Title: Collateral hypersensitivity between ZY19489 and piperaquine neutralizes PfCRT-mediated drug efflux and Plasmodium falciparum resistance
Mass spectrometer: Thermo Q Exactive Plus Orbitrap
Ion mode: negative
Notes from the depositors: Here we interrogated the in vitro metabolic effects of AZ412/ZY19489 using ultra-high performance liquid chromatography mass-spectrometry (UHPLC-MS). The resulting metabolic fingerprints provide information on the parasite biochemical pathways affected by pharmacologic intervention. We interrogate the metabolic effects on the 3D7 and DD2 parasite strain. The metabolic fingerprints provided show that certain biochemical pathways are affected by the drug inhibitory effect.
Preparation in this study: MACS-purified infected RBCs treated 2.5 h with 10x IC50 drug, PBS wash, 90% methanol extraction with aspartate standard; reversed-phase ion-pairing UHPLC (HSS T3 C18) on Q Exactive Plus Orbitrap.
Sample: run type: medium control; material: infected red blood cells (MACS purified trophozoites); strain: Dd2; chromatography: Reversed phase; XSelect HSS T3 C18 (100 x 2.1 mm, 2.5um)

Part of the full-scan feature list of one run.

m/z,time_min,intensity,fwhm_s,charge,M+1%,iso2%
318.185,20.27,4.0e6,5,1,17,32
328.213,20.27,1.9e6,5,1,19,-
299.234,20.27,1.5e6,7,1,17,-
284.223,20.28,2.8e6,12,1,17,-
335.211,20.28,1.9e6,5,1,15,33
324.219,20.28,1.0e6,6,1,19,-
279.208,20.28,6.3e5,7,1,17,-
368.245,20.29,6.9e5,7,1,22,-
320.200,20.31,8.9e5,9,-,-,-
358.260,20.31,7.7e5,6,1,20,-
401.258,20.32,6.6e5,6,1,18,30
425.303,20.34,2.6e6,6,1,26,3
292.192,20.34,1.9e6,5,1,18,-
344.245,20.34,1.8e6,10,1,20,4
554.527,20.34,8.0e5,10,1,38,-
351.266,20.35,6.0e6,5,1,21,2
332.224,20.35,2.5e6,5,1,22,-
393.277,20.39,9.3e5,6,1,24,-
356.245,20.40,2.7e6,5,1,20,-
387.243,20.42,6.6e5,14,1,18,34
411.287,20.44,1.5e6,10,1,22,-
326.234,20.46,8.1e6,6,1,20,2
270.208,20.46,3.6e6,5,1,17,-
394.308,20.46,1.0e6,6,1,24,-
430.366,20.46,7.2e5,6,1,24,-
370.264,20.46,6.2e5,5,1,22,46
369.277,20.47,1.4e6,6,1,22,-
463.319,20.48,2.0e6,5,1,27,4
389.259,20.48,1.8e6,6,1,13,31
423.324,20.48,1.8e6,6,1,26,-
401.339,20.48,1.1e6,12,1,24,-
439.274,20.48,1.0e6,5,1,23,31
413.303,20.50,3.9e6,9,1,25,3
568.543,20.50,8.2e5,8,1,36,7
302.234,20.55,7.4e5,6,1,17,-
265.148,20.56,3.0e6,5,1,13,4
357.277,20.56,9.2e5,5,1,20,-
353.282,20.56,7.1e5,10,1,22,-
399.287,20.57,4.7e6,6,1,23,3
343.297,20.64,1.5e6,5,1,20,-
404.281,20.64,1.0e6,5,1,25,-
440.258,20.65,1.1e6,5,1,28,34
340.214,20.67,9.8e5,5,1,21,-
425.303,20.70,1.1e6,6,1,26,-
344.245,20.71,8.0e5,6,1,20,-
359.256,20.71,6.4e5,5,1,16,-
463.319,20.73,9.7e5,6,1,26,-
340.250,20.74,2.6e6,5,1,21,2
298.203,20.75,7.3e5,5,1,18,-
453.371,20.76,2.7e6,6,1,29,4
481.402,20.79,6.9e5,19,1,34,-
421.308,20.81,6.6e5,9,1,24,-
457.402,20.85,1.2e6,9,1,29,-
427.282,20.85,6.8e5,8,1,21,-
284.224,20.87,7.6e5,5,1,17,-
412.271,20.89,1.3e6,5,1,24,4
386.292,20.89,1.3e6,5,1,22,-
385.308,20.90,1.8e6,5,1,23,2
441.334,20.95,1.3e6,5,1,26,4
311.169,20.98,6.8e5,8,1,19,-
438.360,20.99,1.2e6,8,1,28,5
449.303,21.01,8.6e5,5,1,28,-
284.224,21.04,5.2e6,4,1,17,1
421.308,21.08,6.2e5,6,1,24,-
457.402,21.11,7.8e5,6,1,25,-
371.292,21.15,1.6e6,5,1,20,-
443.386,21.17,6.7e5,7,1,29,-
400.308,21.23,1.7e6,6,1,24,3
296.224,21.23,1.0e6,6,1,18,-
354.266,21.27,1.1e6,8,1,21,-
431.342,21.28,1.1e6,12,1,25,32
455.386,21.30,3.7e6,7,1,29,4
293.180,21.32,1.9e6,4,1,15,5
284.224,21.33,7.2e5,7,1,17,-
344.245,21.34,4.0e6,6,1,20,2
401.303,21.35,6.3e5,8,1,23,-
325.185,21.37,9.0e5,8,1,20,5
457.402,21.38,1.4e6,8,1,27,5
397.308,21.38,1.3e6,8,1,25,-
413.376,21.41,3.8e6,6,1,26,3
272.223,21.42,2.0e6,5,1,17,-
481.402,21.42,1.5e6,6,1,29,4
428.350,21.43,1.3e6,6,1,25,-
438.360,21.45,4.3e6,7,1,28,4
283.239,21.45,2.7e6,6,1,18,-
361.250,21.46,6.5e5,6,1,21,-
371.292,21.49,1.4e6,5,1,21,-
400.308,21.50,5.5e6,5,1,24,3
415.318,21.50,1.2e6,7,1,23,5
376.263,21.50,9.0e5,5,1,20,31
374.235,21.50,7.9e5,5,1,23,-
493.329,21.51,1.0e6,5,1,30,6
455.423,21.54,1.3e6,9,1,28,4
469.365,21.54,6.2e5,18,1,31,-
319.228,21.59,1.2e6,8,1,21,-
469.438,21.61,1.7e6,8,1,31,5
272.224,21.63,1.0e6,5,1,17,-
427.318,21.63,8.5e5,12,1,26,-
425.303,21.63,6.9e5,5,1,26,6
290.177,21.64,1.1e6,5,1,18,-
413.376,21.66,7.2e6,7,1,27,4
475.393,21.66,1.4e6,7,1,28,4
397.308,21.70,9.3e5,8,1,24,-
392.293,21.78,1.1e6,81,1,6,3
415.319,21.79,3.4e6,6,1,25,4
391.276,21.79,2.3e6,5,1,21,32
481.402,21.79,1.6e6,6,1,28,5
355.297,21.79,6.6e5,6,1,21,-
284.223,21.80,3.1e6,5,1,18,1
517.440,21.81,6.7e5,8,1,30,-
455.422,21.82,4.4e6,8,1,29,4
457.402,21.82,3.5e6,8,1,28,4
433.357,21.83,1.6e6,8,1,25,31
432.385,21.83,1.1e6,12,1,29,-
255.233,21.84,1.6e6,3,-,-,-
483.381,21.87,1.4e6,5,1,27,5
438.359,21.88,9.1e6,7,1,28,4
414.315,21.88,1.1e6,6,-,-,-
354.266,21.88,7.6e5,9,1,22,-
427.391,21.88,2.7e7,6,1,28,4
489.409,21.88,4.3e6,6,1,26,4
254.249,21.88,1.5e6,7,1,17,-
488.412,21.88,1.0e6,6,-,-,-
255.233,21.90,3.3e6,6,1,17,1
413.376,22.01,9.0e6,5,1,26,4
475.393,22.01,1.3e6,5,1,27,4
483.381,22.03,1.8e6,6,1,30,5
385.345,22.10,7.7e5,6,1,24,-
457.402,22.11,1.1e6,7,1,28,5
455.387,22.20,7.2e5,19,1,27,4
509.394,22.33,7.0e5,7,1,27,5
427.391,22.34,2.9e7,6,1,28,4
489.409,22.34,4.9e6,6,1,26,4
254.249,22.34,1.7e6,6,1,18,-
488.412,22.34,1.1e6,6,-,-,-
415.319,22.37,1.9e6,7,1,23,-
391.275,22.37,7.0e5,6,1,21,33
355.297,22.38,8.0e5,7,1,22,-
